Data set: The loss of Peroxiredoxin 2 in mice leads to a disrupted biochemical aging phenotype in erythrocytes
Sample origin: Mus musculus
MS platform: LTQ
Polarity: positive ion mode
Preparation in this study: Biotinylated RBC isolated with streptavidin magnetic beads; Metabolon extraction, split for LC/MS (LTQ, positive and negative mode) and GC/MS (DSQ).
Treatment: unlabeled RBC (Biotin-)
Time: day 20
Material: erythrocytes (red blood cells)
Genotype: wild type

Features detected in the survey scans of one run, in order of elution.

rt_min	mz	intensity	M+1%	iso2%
4.63	606.0	2.7e4	41	-
4.63	339.2	1.4e4	-	-
4.63	345.2	1.1e4	-	-
4.63	422.2	1.0e4	-	-
4.63	439.1	9.8e3	-	-
4.63	643.7	6.7e3	-	-
4.63	520.2	5.9e3	-	-
4.63	313.2	3.1e4	-	-
4.63	607.8	9.2e3	-	-
4.63	832.3	8.7e3	-	-
4.63	416.2	7.4e3	-	-
4.63	429.2	7.0e3	-	-
4.63	452.2	6.9e3	-	-
4.63	503.4	5.9e3	-	-
4.64	302.1	1.6e4	-	-
4.64	403.2	1.0e4	-	-
4.64	291.2	1.0e4	-	-
4.64	613.3	6.5e3	-	-
4.65	369.3	1.2e4	-	-
4.65	404.1	1.2e4	-	-
4.65	408.3	1.2e4	-	-
4.65	812.4	9.9e3	65	-
4.65	628.4	9.1e3	-	-
4.65	623.6	8.4e3	-	-
4.65	684.0	7.1e3	-	-
4.65	565.6	6.8e3	-	-
4.65	409.5	1.7e4	-	-
4.65	810.3	1.2e4	-	-
4.65	352.1	1.1e4	-	-
4.65	634.9	1.1e4	-	-
4.65	836.2	6.4e3	-	-
4.66	639.2	3.1e4	60	-
4.66	122.3	1.1e4	-	-
4.66	370.1	8.4e3	-	-
4.66	630.2	7.5e3	-	-
4.66	462.2	6.7e3	-	-
4.67	650.1	3.4e4	-	-
4.67	646.1	1.5e4	-	-
4.67	423.3	8.8e3	-	-
4.67	380.0	6.6e3	-	-
4.67	447.2	6.4e3	-	-
4.67	637.1	6.4e3	-	-
4.68	241.1	4.6e4	-	-
4.68	661.1	2.7e4	61	-
4.68	656.7	1.6e4	-	-
4.68	660.6	9.6e3	-	-
4.68	526.2	6.3e3	-	-
4.68	524.3	5.9e3	-	-
4.68	242.1	2.3e4	-	-
4.68	672.6	9.0e3	-	-
4.68	659.1	8.7e3	-	-
4.68	649.2	7.7e3	-	-
4.68	542.3	6.3e3	-	-
4.69	222.3	3.3e4	-	-
4.69	668.0	1.7e4	-	-
4.69	409.1	1.6e4	-	-
4.69	328.1	1.4e4	-	-
4.69	547.3	6.7e3	-	-
4.70	558.9	2.9e4	54	-
4.70	549.8	2.0e4	-	-
4.70	551.1	1.7e4	48	-
4.70	674.6	1.5e4	-	-
4.70	435.8	1.1e4	-	-
4.70	433.3	9.3e3	-	-
4.70	681.2	9.0e3	-	-
4.70	690.2	1.6e4	40	-
4.70	692.0	1.5e4	45	-
4.70	360.3	1.3e4	-	-
4.70	444.0	7.3e3	-	-
4.70	435.3	7.1e3	-	-
4.71	705.1	5.1e4	-	-
4.71	568.7	3.0e4	-	-
4.71	696.3	2.4e4	-	-
4.71	685.2	1.8e4	-	-
4.71	563.3	1.5e4	-	-
4.71	701.0	1.5e4	-	-
4.71	564.3	1.4e4	-	-
4.71	344.2	1.4e4	-	-
4.71	703.2	1.1e4	-	-
4.71	342.3	8.9e3	-	-
4.71	378.1	6.3e3	-	-
4.72	576.6	5.8e4	-	-
4.72	716.0	3.5e4	-	-
4.72	573.0	1.6e4	-	-
4.72	566.3	1.4e4	-	-
4.72	570.4	9.7e3	-	-
4.72	334.2	9.3e3	-	-
4.72	406.5	7.3e3	-	-
4.72	461.6	7.2e3	-	-
4.72	708.2	6.9e3	-	-
4.72	364.2	6.2e3	-	-
4.72	518.8	6.1e3	-	-
4.73	727.1	5.0e4	72	-
4.73	548.3	4.2e4	-	-
4.73	445.3	4.1e4	38	-
4.73	579.9	2.7e4	-	-
4.73	587.3	2.7e4	53	-
4.73	575.0	2.5e4	-	-
4.73	581.8	2.2e4	-	-
4.73	714.3	1.8e4	41	-
4.73	719.1	1.6e4	40	-
4.73	423.1	1.2e4	-	-
4.73	453.5	1.1e4	-	-
4.73	723.7	1.1e4	-	-
4.73	312.2	1.1e4	-	-
4.73	739.9	9.5e3	-	-
4.73	365.4	7.1e3	-	-
4.73	729.9	2.5e4	-	-
4.73	578.5	1.7e4	-	-
4.73	748.7	1.7e4	-	-
4.73	718.3	1.5e4	-	-
4.73	128.3	1.5e4	-	-
4.73	725.1	1.2e4	-	-
4.73	571.9	1.1e4	-	-
4.73	583.1	1.0e4	-	-
4.73	425.2	8.8e3	-	-
4.73	350.2	8.6e3	-	-
4.73	381.2	8.1e3	-	-
4.74	592.8	3.2e4	-	-
4.74	602.4	2.3e4	-	-
4.74	592.1	2.2e4	-	-
4.74	589.2	2.2e4	-	-
4.74	583.8	1.9e4	-	-
4.74	398.2	1.5e4	-	-
4.74	306.1	1.2e4	-	-
4.74	466.6	1.0e4	-	-
4.75	608.4	5.4e4	36	-
4.75	489.3	5.1e4	33	5
4.75	761.2	5.1e4	31	-
4.75	599.5	4.7e4	-	-
4.75	750.5	4.0e4	-	-
4.75	601.6	2.2e4	-	-
4.75	740.9	2.0e4	-	-
4.75	746.5	1.5e4	-	-
4.75	467.1	1.1e4	-	-
4.75	319.2	9.5e3	-	-
4.75	468.0	7.4e3	-	-
4.75	742.9	7.3e3	-	-
4.75	347.3	6.9e3	-	-
4.75	676.1	6.8e3	-	-
4.76	772.3	5.6e4	42	-
4.76	610.0	3.7e4	-	-
4.76	607.0	2.8e4	-	-
4.76	766.8	2.5e4	-	-
4.76	756.0	2.4e4	-	-
4.76	747.2	2.3e4	-	-
4.76	778.5	2.2e4	-	-
4.76	351.3	1.1e4	-	-
4.76	617.0	6.2e4	-	-
4.76	618.6	4.5e4	-	-
4.76	769.3	2.7e4	-	-
4.76	520.3	1.4e4	48	-
4.76	140.2	7.5e3	-	-
4.76	437.2	6.1e3	-	-
4.77	632.4	3.9e4	-	-
4.77	770.9	2.7e4	-	-
4.77	535.7	2.5e4	-	-
4.77	784.9	2.3e4	-	-
4.77	534.5	2.1e4	-	-
4.77	610.5	1.9e4	-	-
4.77	628.7	1.5e4	-	-
4.77	517.6	1.2e4	-	-
4.77	337.3	1.0e4	-	-
4.77	421.3	6.7e3	-	-
4.78	636.6	5.8e4	-	-
4.78	795.6	5.0e4	-	-
4.78	789.6	4.0e4	28	-
4.78	307.2	4.0e4	-	-
4.78	315.1	3.8e4	-	-
4.78	533.3	3.6e4	-	-
4.78	193.2	2.5e4	-	-
4.78	525.1	2.4e4	-	-
4.78	797.7	1.8e4	-	-
4.78	780.4	1.2e4	-	-
4.78	523.8	1.1e4	-	-
4.78	439.4	1.0e4	-	-
4.78	510.9	6.4e3	-	-
4.78	806.5	6.0e4	-	-
4.78	188.1	6.0e4	-	-
4.78	811.3	5.8e4	-	-
4.78	642.1	4.7e4	-	-
4.78	810.5	3.9e4	-	-
4.78	633.3	3.8e4	-	-
4.78	546.5	3.7e4	53	-
4.78	826.8	3.6e4	-	-
4.78	799.7	3.4e4	-	-
4.78	827.6	3.1e4	-	-
4.78	821.6	2.4e4	-	-
4.78	532.2	2.0e4	-	-
4.78	454.0	1.8e4	-	-
4.78	540.2	1.3e4	-	-
4.78	809.3	9.9e3	-	-
4.78	455.1	9.7e3	-	-
4.78	358.2	7.9e3	-	-
4.79	654.2	4.9e4	-	-
4.79	550.9	3.5e4	-	-
4.79	539.5	2.9e4	-	-
4.79	159.2	2.3e4	-	-
4.79	813.2	2.3e4	-	-
4.79	552.9	1.5e4	-	-
4.79	538.0	1.3e4	-	-
4.79	434.9	8.1e3	-	-
4.79	519.2	6.8e3	-	-
4.80	663.1	6.2e4	-	-
4.80	671.9	5.7e4	-	-
4.80	677.3	5.6e4	-	-
4.80	833.3	4.5e4	47	-
4.80	832.5	3.3e4	-	-
4.80	555.5	3.3e4	-	-
4.80	413.5	1.2e4	-	-
4.80	829.8	1.1e4	-	-
4.80	386.4	8.2e3	-	-
4.80	523.0	7.1e3	-	-
4.80	272.1	6.0e4	-	-
4.80	554.2	4.3e4	-	-
4.80	668.6	4.1e4	-	-
4.80	266.2	3.1e4	-	-
4.80	856.2	2.4e4	-	-
4.80	851.8	2.2e4	73	-
4.80	841.2	1.5e4	-	-
4.80	276.1	9.9e3	-	-
4.81	577.2	5.4e4	-	-
4.81	569.6	5.0e4	-	-
4.81	854.7	4.9e4	-	-
4.81	568.6	4.7e4	-	-
4.81	677.6	4.1e4	-	-
4.81	846.4	1.6e4	-	-
4.81	333.2	1.5e4	-	-
4.81	412.4	1.2e4	-	-
4.81	362.1	1.1e4	-	-
4.81	857.8	1.0e4	-	-
4.81	365.4	6.8e3	-	-
4.82	703.7	5.3e4	-	-
4.82	592.3	4.1e4	-	-
4.82	877.0	4.0e4	39	-
4.82	873.0	3.3e4	-	-
4.82	494.3	1.0e4	-	-
4.82	349.1	9.0e3	-	-
4.82	345.8	8.2e3	-	-
4.82	505.1	6.7e3	-	-
4.82	894.5	4.0e4	88	-
4.82	589.3	3.9e4	-	-
4.82	447.4	3.4e4	-	-
4.82	886.3	1.8e4	-	-
4.82	470.2	1.7e4	-	-
4.82	451.1	1.4e4	-	-
4.83	607.1	6.1e4	-	-
4.83	904.8	5.1e4	86	-
4.83	721.4	5.0e4	65	-
4.83	921.0	4.3e4	-	-
4.83	891.6	1.7e4	-	-
4.83	509.1	8.3e3	-	-
4.84	228.2	5.7e4	-	-
4.84	730.3	5.7e4	-	-
4.84	626.3	5.6e4	-	-
4.84	544.4	4.3e4	36	-
4.84	610.7	4.3e4	-	-
4.84	938.4	4.3e4	-	-
4.84	282.3	3.4e4	-	-
4.84	538.4	2.3e4	-	-
4.84	537.3	1.9e4	-	-
4.84	543.5	1.7e4	-	-
4.84	919.6	1.2e4	-	-
4.84	768.8	4.7e4	-	-
4.84	760.1	4.4e4	-	-
4.84	554.0	2.2e4	-	-
4.84	747.5	2.1e4	-	-
4.84	523.4	1.2e4	-	-
4.84	370.3	1.1e4	-	-
4.85	665.1	5.9e4	-	-
4.85	658.6	4.5e4	-	-
4.85	786.5	3.8e4	-	-
4.85	776.8	3.2e4	-	-
4.85	559.6	2.8e4	-	-
4.85	553.2	2.5e4	-	-
4.85	811.5	2.0e4	-	-
4.85	794.0	1.9e4	-	-
4.85	970.8	1.8e4	-	-
4.85	479.3	9.6e3	-	-
4.86	670.3	6.0e4	-	-
4.86	807.5	5.3e4	-	-
4.86	579.0	5.2e4	-	-
4.86	584.4	4.6e4	25	-
4.86	662.8	4.1e4	-	-
4.86	566.0	3.3e4	34	-
4.86	785.5	3.1e4	-	-
4.86	775.5	2.8e4	-	-
4.86	527.2	1.6e4	-	-
4.86	319.5	1.4e4	-	-
4.86	438.7	8.0e3	-	-
4.86	810.9	6.1e4	-	-
4.86	686.2	6.0e4	-	-
4.86	698.1	5.4e4	-	-
4.86	687.3	5.1e4	-	-
4.86	680.4	4.8e4	-	-
4.86	673.2	4.1e4	-	-
4.86	694.1	3.7e4	42	-
4.86	602.4	3.0e4	-	-
4.86	808.2	2.7e4	-	-
4.86	834.9	2.5e4	-	-
4.86	843.0	2.0e4	-	-
4.86	271.3	1.8e4	-	-
4.86	318.2	1.7e4	-	-
4.87	290.3	5.7e4	-	-
4.87	619.8	5.5e4	-	-
4.87	718.3	5.1e4	-	-
4.87	693.4	5.0e4	-	-
4.87	713.1	4.1e4	-	-
4.87	703.1	3.9e4	-	-
4.87	610.5	3.2e4	-	-
4.87	701.2	2.7e4	-	-
4.87	850.8	2.0e4	-	-
4.87	858.4	2.0e4	-	-
4.87	535.6	9.2e3	-	-
4.88	725.7	6.2e4	-	-
4.88	643.9	5.4e4	-	-
4.88	726.6	4.9e4	-	-
4.88	129.1	4.7e4	-	-
4.88	625.5	2.9e4	-	-
4.88	143.2	1.5e4	-	-
4.88	644.5	3.6e4	-	-
4.88	580.2	3.0e4	-	-
4.88	647.3	2.6e4	-	-
4.88	650.6	2.4e4	-	-
4.89	657.1	1.3e4	-	-
4.89	126.2	8.7e3	-	-
4.90	423.3	2.6e4	38	-
4.90	458.4	6.7e3	-	-
4.90	343.2	3.6e4	-	-
4.90	432.3	2.0e4	-	-
4.90	416.2	1.9e4	-	-
4.90	450.1	1.7e4	-	-
4.90	342.3	1.6e4	-	-
4.90	460.3	1.1e4	-	-
4.90	107.1	6.8e3	-	-
4.91	409.3	3.0e4	-	-
4.91	483.6	1.1e4	-	-
4.92	218.1	5.4e4	-	-
4.92	255.2	4.7e4	-	-
4.92	488.3	1.1e4	-	-
4.92	429.3	6.9e3	-	-
4.92	662.0	1.1e4	-	-
4.92	692.1	1.0e4	-	-
4.92	711.4	8.7e3	-	-
4.92	380.1	7.6e3	-	-
4.92	537.1	6.5e3	-	-
4.92	550.3	6.0e3	-	-
4.93	262.1	3.6e4	-	-
4.93	658.9	2.1e4	-	-
4.93	526.3	1.8e4	-	-
4.93	393.2	1.8e4	-	-
4.93	525.2	1.2e4	-	-
4.93	679.3	9.8e3	-	-
4.93	546.3	8.6e3	-	-
4.93	474.2	7.7e3	-	-
4.93	520.2	7.6e3	-	-
4.93	774.7	7.2e3	-	-
4.93	510.4	6.7e3	-	-
4.94	498.2	6.0e4	26	-
4.94	503.3	4.9e4	-	-
4.94	332.1	4.1e4	-	-
4.94	543.2	3.2e4	-	-
4.94	333.1	1.9e4	-	-
4.94	101.2	1.5e4	-	-
4.94	688.9	1.5e4	-	-
4.94	481.1	1.3e4	-	-
4.94	578.7	8.0e3	-	-
4.95	586.2	5.8e4	36	-
4.95	356.1	5.6e4	-	-
4.95	402.3	5.2e4	-	-
4.95	403.1	4.7e4	-	-
4.95	244.2	4.4e4	-	-
4.95	357.2	2.6e4	-	-
4.95	635.4	2.5e4	-	-
4.95	386.2	2.4e4	-	-
4.95	408.3	2.1e4	-	-
4.95	631.3	1.4e4	-	-
4.95	138.2	9.2e3	-	-
4.95	156.2	7.4e3	-	-
4.95	361.2	2.4e4	-	-
4.95	630.2	2.0e4	-	-
4.95	444.2	1.5e4	-	-
4.95	118.2	1.2e4	-	-
4.95	364.1	1.1e4	-	-
4.95	524.3	1.1e4	-	-
4.95	477.9	1.0e4	-	-
4.95	579.5	7.5e3	-	-
4.95	589.3	6.6e3	-	-
4.96	430.2	9.0e3	-	-
4.96	473.2	8.1e3	-	-
4.97	352.3	3.9e4	-	-
4.97	388.1	3.7e4	-	-
4.97	389.2	3.1e4	-	-
4.97	351.2	2.7e4	-	-
4.97	353.3	2.4e4	-	-
4.98	113.2	1.4e4	-	-
4.98	370.3	2.0e4	-	-
4.98	541.6	1.0e4	-	-
4.98	807.8	9.4e3	-	-
4.98	496.4	6.8e3	-	-
